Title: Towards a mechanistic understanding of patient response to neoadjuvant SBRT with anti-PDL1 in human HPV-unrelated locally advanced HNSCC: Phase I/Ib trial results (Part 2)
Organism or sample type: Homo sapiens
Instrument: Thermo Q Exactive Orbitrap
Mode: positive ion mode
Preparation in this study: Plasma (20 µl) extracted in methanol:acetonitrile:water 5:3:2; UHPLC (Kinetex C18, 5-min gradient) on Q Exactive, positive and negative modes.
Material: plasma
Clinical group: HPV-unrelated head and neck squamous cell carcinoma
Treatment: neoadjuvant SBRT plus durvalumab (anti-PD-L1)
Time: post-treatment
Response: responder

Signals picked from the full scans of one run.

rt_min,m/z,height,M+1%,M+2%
0.78,306.912,4.1e4,-,-
0.78,506.908,4.0e4,-,-
0.78,153.993,3.8e4,-,-
0.78,860.720,3.7e4,-,-
0.78,297.056,3.6e4,-,-
0.79,463.960,2.0e5,-,-
0.79,280.162,1.1e5,-,-
0.79,621.052,1.1e5,-,-
0.79,863.721,8.3e4,-,-
0.79,862.722,5.3e4,-,-
0.79,656.987,4.5e4,-,-
0.79,672.829,4.1e4,-,-
0.79,125.972,4.1e4,-,-
0.79,232.953,3.4e4,-,-
0.79,645.817,3.4e4,-,-
0.79,195.088,3.3e4,-,-
0.80,117.102,3.4e5,-,-
0.80,331.006,2.8e5,-,-
0.80,181.014,1.6e5,-,-
0.80,329.006,9.5e4,-,-
0.80,132.531,9.1e4,-,-
0.80,460.961,7.8e4,-,-
0.80,129.102,6.8e4,-,-
0.80,132.048,5.4e4,-,-
0.80,424.011,4.4e4,-,-
0.80,282.930,4.3e4,-,-
0.80,155.003,4.2e4,-,-
0.80,128.118,4.0e4,-,-
0.80,169.086,3.7e4,-,-
0.80,228.232,3.4e4,-,-
0.80,135.003,2.1e5,-,-
0.80,131.533,1.5e5,-,-
0.80,157.021,1.4e5,-,-
0.80,112.021,1.2e5,-,-
0.80,172.004,1.2e5,-,-
0.80,151.035,9.8e4,-,-
0.80,183.020,8.3e4,-,-
0.80,183.010,8.0e4,-,-
0.80,89.507,7.4e4,-,-
0.80,387.957,7.0e4,-,-
